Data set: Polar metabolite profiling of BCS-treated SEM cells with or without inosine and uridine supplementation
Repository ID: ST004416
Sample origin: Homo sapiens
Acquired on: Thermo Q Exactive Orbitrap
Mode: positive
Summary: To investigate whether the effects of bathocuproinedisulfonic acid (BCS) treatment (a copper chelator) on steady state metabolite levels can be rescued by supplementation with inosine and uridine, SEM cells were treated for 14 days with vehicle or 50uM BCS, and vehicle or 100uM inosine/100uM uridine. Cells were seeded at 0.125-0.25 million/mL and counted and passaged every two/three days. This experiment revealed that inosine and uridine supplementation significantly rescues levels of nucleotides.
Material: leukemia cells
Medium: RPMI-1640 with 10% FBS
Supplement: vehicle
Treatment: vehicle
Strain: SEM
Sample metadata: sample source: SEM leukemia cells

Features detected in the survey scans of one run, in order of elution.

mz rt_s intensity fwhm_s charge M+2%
138.105 847 1.6e5 20 - -
621.693 847 1.1e5 14 - -
185.194 847 8.8e4 24 - -
447.346 847 3.9e4 11 - -
175.112 849 3.8e5 17 - -
75.075 849 1.1e5 6 - -
175.132 849 1.0e5 26 - -
714.642 849 5.9e4 12 - -
175.129 850 1.7e5 18 - -
617.696 850 6.2e4 12 - -
993.906 850 5.7e4 29 - -
621.067 852 8.8e4 16 - -
710.649 852 7.8e4 31 - -
328.109 852 4.5e4 11 - -
75.075 853 8.7e4 14 - -
993.305 853 6.7e4 41 - -
118.090 853 4.3e4 16 - -
367.004 853 4.1e4 29 - -
181.159 853 3.9e4 12 - -
175.179 856 1.3e5 6 - -
706.367 856 9.5e4 7 - -
752.512 856 3.9e4 14 - -
175.060 857 8.6e4 10 - -
994.106 857 4.6e4 8 - -
175.112 858 2.2e5 8 - -
993.505 858 8.4e4 18 - -
185.120 858 7.8e4 11 - -
367.093 859 6.6e4 29 - -
828.256 861 1.6e5 29 - -
157.108 861 4.8e4 17 - -
712.148 862 4.3e4 8 - -
621.192 863 2.0e5 8 - -
706.081 864 9.3e4 25 - -
526.104 864 7.4e4 41 - -
189.135 867 2.0e5 29 - -
175.113 867 1.6e5 11 - -
705.938 867 6.2e4 40 - -
828.756 867 5.5e4 21 - -
714.725 868 8.5e4 6 - -
712.006 868 5.7e4 18 - -
621.819 870 7.6e4 7 - -
618.198 872 8.4e4 66 - -
617.696 872 5.0e4 23 - -
712.219 872 4.9e4 8 - -
222.149 872 4.1e4 48 - -
118.079 878 3.8e5 129 - -
202.997 878 4.0e4 160 - -
304.899 881 5.1e4 200 - -
119.086 885 1.8e5 22 - -
712.077 886 7.5e4 13 - -
712.149 889 5.4e4 6 - -
766.775 889 4.4e4 10 - -
712.007 891 5.0e4 13 - -
712.362 893 5.1e4 27 - -
617.822 896 9.5e4 21 - -
710.650 898 4.6e4 32 - -
706.368 898 4.6e4 8 - -
714.642 901 6.6e4 7 - -
766.620 901 4.2e4 13 - -
144.102 902 4.0e4 166 - -
430.000 905 1.7e5 21 1 -
152.057 905 4.0e4 173 - -
434.956 907 9.9e4 21 - -
456.938 907 7.9e4 18 - -
160.076 908 9.8e4 98 - -
450.930 908 6.6e4 19 - -
328.109 908 4.1e4 156 - -
621.944 912 5.3e4 7 - -
256.227 916 4.3e4 145 - -
994.107 916 4.2e4 22 - -
712.007 918 4.9e4 11 - -
828.757 919 4.3e4 11 - -
618.323 921 5.1e4 42 - -
712.505 922 5.6e4 23 - -
621.818 924 5.3e4 13 - -
322.910 925 5.5e4 195 - -
134.056 925 5.2e4 49 - -
617.697 929 4.1e4 15 - -
294.115 930 4.5e4 182 - -
116.045 931 5.3e4 50 - -
382.876 931 4.2e4 169 - -
712.362 935 9.0e4 6 - -
709.647 936 1.4e5 21 - -
705.938 936 6.2e4 49 - -
310.110 937 4.7e4 182 - -
798.997 938 7.2e4 32 1 -
712.220 940 1.3e5 6 - -
133.097 941 4.3e4 175 - -
234.061 941 4.0e4 48 - -
391.960 943 4.6e4 171 - -
256.263 944 4.6e4 157 - -
119.086 946 2.1e5 74 - -
710.649 946 5.3e4 37 - -
418.961 946 4.0e4 46 - -
827.754 948 4.4e4 26 - -
230.027 949 4.2e4 147 - -
621.818 952 5.6e4 33 - -
712.007 955 4.3e4 7 2 -
828.590 958 6.5e4 58 - -
618.323 958 5.6e4 40 - -
712.077 963 5.1e4 16 - -
712.505 966 4.6e4 27 - -
706.224 968 5.3e4 56 - -
225.196 969 4.5e4 172 - -
244.023 974 4.2e4 167 - -
378.900 977 4.2e4 87 - -
119.086 980 2.0e5 11 - -
176.103 981 6.3e4 40 - -
224.979 982 6.0e4 140 - -
375.937 986 6.9e4 116 - -
706.368 986 4.5e4 27 - -
261.121 994 6.6e4 132 - -
396.915 996 5.0e4 166 - -
164.103 997 7.8e4 53 - -
180.894 997 6.7e4 207 - -
618.323 998 5.9e4 15 - -
712.361 999 5.5e4 13 - -
400.887 999 4.7e4 181 - -
706.368 1002 3.9e4 10 - -
712.076 1004 5.0e4 39 - -
163.071 1007 5.4e5 31 - -
827.755 1008 4.4e4 10 - -
119.086 1013 1.8e5 22 - -
351.937 1016 7.6e4 113 - -
118.090 1019 5.3e4 26 - -
452.880 1025 4.6e4 86 - -
